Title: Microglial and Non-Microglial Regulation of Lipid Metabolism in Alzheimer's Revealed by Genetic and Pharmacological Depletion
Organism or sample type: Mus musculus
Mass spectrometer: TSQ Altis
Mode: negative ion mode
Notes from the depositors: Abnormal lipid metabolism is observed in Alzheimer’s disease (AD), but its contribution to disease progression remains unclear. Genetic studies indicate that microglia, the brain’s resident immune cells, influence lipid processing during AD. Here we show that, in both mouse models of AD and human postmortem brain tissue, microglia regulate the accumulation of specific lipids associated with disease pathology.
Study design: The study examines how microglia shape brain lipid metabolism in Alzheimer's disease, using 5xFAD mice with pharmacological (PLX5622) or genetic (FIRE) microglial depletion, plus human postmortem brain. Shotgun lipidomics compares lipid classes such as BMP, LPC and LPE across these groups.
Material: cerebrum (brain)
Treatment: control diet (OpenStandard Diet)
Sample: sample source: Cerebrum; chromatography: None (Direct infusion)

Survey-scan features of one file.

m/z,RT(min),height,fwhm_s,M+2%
949.0,0.35,2.8e4,6,-
903.0,0.35,2.7e4,5,-
912.8,0.35,2.7e4,16,-
960.6,0.35,2.6e4,17,-
649.5,0.35,2.4e4,6,-
919.5,0.35,2.3e4,21,-
881.4,0.36,3.5e4,5,-
945.5,0.36,3.1e4,9,-
899.6,0.36,3.0e4,17,-
927.4,0.36,2.8e4,6,-
925.7,0.36,2.7e4,15,-
618.7,0.36,2.6e4,5,-
601.5,0.36,2.6e4,8,-
880.3,0.36,2.4e4,5,-
996.6,0.36,2.2e4,6,-
981.1,0.36,2.0e4,6,-
830.5,0.37,5.3e4,7,-
733.3,0.37,4.8e4,13,-
659.4,0.37,3.6e4,6,-
987.4,0.37,3.6e4,4,-
872.4,0.37,3.2e4,14,-
870.2,0.37,3.2e4,6,-
968.8,0.37,3.2e4,5,-
910.6,0.37,2.7e4,5,-
922.9,0.37,2.7e4,14,-
961.0,0.37,2.3e4,11,-
965.8,0.37,2.1e4,6,-
972.2,0.37,1.4e4,6,-
784.1,0.39,6.1e4,10,-
611.3,0.39,3.1e4,6,-
931.6,0.39,2.9e4,5,-
666.8,0.39,2.4e4,10,-
629.9,0.39,2.0e4,11,-
806.5,0.40,7.7e4,9,-
892.6,0.40,5.4e4,14,-
916.0,0.40,5.1e4,8,-
731.4,0.40,3.9e4,5,-
710.4,0.40,3.5e4,7,-
855.5,0.40,3.3e4,11,-
894.9,0.40,2.9e4,12,-
907.2,0.40,2.8e4,13,-
976.6,0.40,2.8e4,7,-
627.4,0.40,2.6e4,10,-
962.6,0.40,2.6e4,12,-
899.2,0.40,2.4e4,8,-
937.4,0.40,2.3e4,12,-
947.2,0.40,2.1e4,7,-
876.5,0.41,3.8e4,8,-
853.5,0.41,3.5e4,12,-
949.4,0.41,3.1e4,9,-
993.3,0.41,2.7e4,10,-
964.7,0.41,2.5e4,10,-
636.5,0.41,2.1e4,5,-
909.6,0.43,4.7e4,8,-
677.4,0.43,4.2e4,9,-
870.9,0.43,4.0e4,4,-
940.7,0.43,3.7e4,17,-
957.5,0.43,3.3e4,17,-
651.7,0.43,3.2e4,3,-
960.0,0.43,2.9e4,8,-
935.5,0.43,2.9e4,5,-
927.9,0.43,2.2e4,11,-
945.0,0.43,2.0e4,8,-
897.5,0.44,5.4e4,7,-
870.5,0.44,4.9e4,16,-
904.7,0.44,4.9e4,26,-
704.6,0.44,3.4e4,6,-
895.6,0.44,3.2e4,15,-
964.3,0.44,2.6e4,22,-
934.4,0.44,2.1e4,14,-
732.6,0.45,5.9e4,14,-
828.6,0.45,5.4e4,25,-
818.8,0.45,4.3e4,9,-
671.5,0.45,3.9e4,7,-
928.4,0.45,3.2e4,24,-
982.8,0.45,3.2e4,10,-
973.3,0.45,3.0e4,22,-
691.9,0.45,2.5e4,10,-
623.9,0.45,1.9e4,5,-
956.1,0.45,1.5e4,6,-
911.1,0.47,4.0e4,6,-
644.4,0.47,3.0e4,10,-
966.7,0.47,2.4e4,13,-
989.4,0.47,2.4e4,7,-
967.7,0.48,3.7e4,10,-
896.6,0.48,3.6e4,9,-
918.3,0.48,3.4e4,2,-
649.4,0.48,3.1e4,17,-
914.1,0.48,3.0e4,10,-
997.4,0.48,2.6e4,5,-
736.5,0.49,6.4e4,20,-
707.5,0.49,3.7e4,19,-
713.7,0.49,3.6e4,14,-
962.2,0.49,3.0e4,5,-
947.5,0.49,2.7e4,5,-
635.5,0.49,2.7e4,9,-
951.9,0.49,2.6e4,8,-
664.0,0.49,2.6e4,10,-
956.6,0.49,2.4e4,7,-
875.2,0.49,2.1e4,10,-
